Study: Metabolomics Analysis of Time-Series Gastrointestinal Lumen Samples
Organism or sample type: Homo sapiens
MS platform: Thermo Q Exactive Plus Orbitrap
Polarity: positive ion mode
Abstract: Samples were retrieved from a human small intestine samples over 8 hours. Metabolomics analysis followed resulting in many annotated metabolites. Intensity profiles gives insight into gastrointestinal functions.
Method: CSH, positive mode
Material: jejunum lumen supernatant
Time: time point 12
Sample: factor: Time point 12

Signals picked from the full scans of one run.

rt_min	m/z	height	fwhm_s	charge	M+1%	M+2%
12.60	130.1626	3.3e5	4	-	-	-
12.60	318.2418	2.3e5	16	-	-	-
12.60	243.9427	1.7e5	4	-	-	-
12.60	437.8768	1.2e5	10	-	-	-
12.61	125.1079	1.1e6	90	-	-	-
12.61	410.8577	3.6e5	31	-	-	-
12.61	201.0592	2.1e5	2	-	-	-
12.61	210.0591	2.0e5	4	-	-	-
12.61	394.2946	1.9e5	2	-	-	-
12.61	614.8212	1.9e5	6	-	-	-
12.61	682.8087	1.7e5	7	-	-	-
12.61	352.2475	1.4e5	8	-	-	-
12.62	160.0150	2.3e5	5	-	-	-
12.62	177.0224	1.5e5	3	-	-	-
12.62	217.0984	1.2e5	2	-	-	-
12.63	352.8990	5.7e5	49	-	-	-
12.63	214.0297	5.4e5	4	-	-	-
12.63	415.2742	2.3e5	10	-	-	-
12.63	342.1931	1.7e5	5	-	-	-
12.63	447.9054	1.6e5	2	-	-	-
12.63	750.7960	1.6e5	5	-	-	-
12.63	588.8210	1.5e5	2	-	-	-
12.63	183.1946	1.3e5	3	-	-	-
12.64	213.2284	2.1e5	5	-	-	-
12.64	130.1539	1.6e5	4	-	-	-
12.64	214.1171	1.5e5	2	-	-	-
12.64	505.8644	1.4e5	4	-	-	-
12.64	215.1058	1.4e5	20	-	-	-
12.64	344.8671	1.3e5	5	-	-	-
12.65	258.1284	1.3e5	5	-	-	-
12.66	488.8744	6.0e5	26	-	-	-
12.66	229.1098	1.8e5	19	-	-	-
12.66	214.0358	6.4e5	5	-	-	-
12.66	211.1944	5.8e5	40	-	-	-
12.68	153.1392	5.4e5	39	-	-	-
12.68	449.3391	4.7e5	7	1	28	-
12.68	556.8622	4.4e5	17	-	-	-
12.68	209.2021	3.0e5	28	-	-	-
12.68	167.1550	2.5e5	15	-	-	-
12.68	490.8717	2.1e5	3	-	-	-
12.68	694.8361	1.6e5	2	-	-	-
12.69	692.8375	4.1e5	12	-	-	-
12.69	760.8262	3.7e5	3	-	-	-
12.69	624.8501	3.3e5	7	-	-	-
12.69	828.8136	2.9e5	2	-	-	-
12.69	896.8009	2.4e5	2	-	-	-
12.69	964.7892	2.0e5	2	-	-	-
12.69	762.8233	1.9e5	2	-	-	-
12.69	854.8271	1.7e5	5	-	-	-
12.69	132.1388	1.6e5	3	-	-	-
12.69	718.8459	1.4e5	3	-	-	-
12.69	1032.7764	1.4e5	2	-	-	-
12.69	294.9401	7.9e5	4	-	-	-
12.69	974.8181	7.8e5	2	-	-	-
12.69	1042.8058	7.6e5	2	-	-	-
12.69	668.8728	6.4e5	2	-	-	-
12.69	214.1457	6.2e5	3	-	-	-
12.69	178.1345	6.1e5	2	-	-	-
12.69	217.1055	5.8e5	4	-	-	-
12.69	429.2418	5.4e5	6	1	28	-
12.69	872.8367	5.1e5	2	-	-	-
12.69	948.8170	3.0e5	2	-	-	-
12.69	880.8282	2.8e5	2	-	-	-
12.69	178.1234	2.5e5	2	-	-	-
12.69	194.1295	2.3e5	2	-	-	-
12.69	1084.7928	1.7e5	2	-	-	-
12.69	697.8528	1.3e5	2	-	-	-
12.69	247.1673	1.2e5	3	-	-	-
12.70	158.9647	1.1e6	3	-	-	-
12.70	142.0044	3.7e5	20	-	-	-
12.70	138.1283	2.5e5	6	-	-	-
12.70	242.9266	1.9e5	2	-	-	-
12.70	655.8739	1.4e5	4	-	-	-
12.71	300.1459	1.1e6	3	1	12	12
12.71	131.1630	1.0e6	4	-	-	-
12.71	242.1218	8.7e5	3	-	-	-
12.71	187.0583	5.1e5	3	-	-	-
12.71	258.0986	4.8e5	3	-	-	-
12.71	173.0792	4.1e5	7	-	-	-
12.71	692.9214	2.9e5	2	-	-	-
12.71	760.9093	2.8e5	2	-	-	-
12.71	218.1524	2.2e5	8	-	-	-
12.71	220.1683	1.9e5	5	-	-	-
12.71	160.1815	1.8e5	2	-	-	-
12.71	196.1803	1.6e5	3	-	-	-
12.71	198.1965	1.3e5	2	-	-	-
12.71	217.0989	1.3e5	5	-	-	-
12.72	198.9575	6.8e5	2	-	-	-
12.72	488.9578	6.3e5	2	-	-	-
12.72	420.9700	6.3e5	2	-	-	-
12.72	284.9946	5.6e5	2	-	-	-
12.72	556.9454	4.7e5	2	-	-	-
12.72	624.9335	3.5e5	2	-	-	-
12.72	604.8678	2.1e5	3	-	-	-
12.72	808.8311	2.0e5	3	-	-	-
12.72	896.8851	1.8e5	2	-	-	-
12.72	352.9821	1.6e5	2	-	-	-
12.72	128.9540	6.1e5	2	-	-	-
12.72	264.9297	5.0e5	2	-	-	-
12.72	468.8925	3.8e5	2	-	-	-
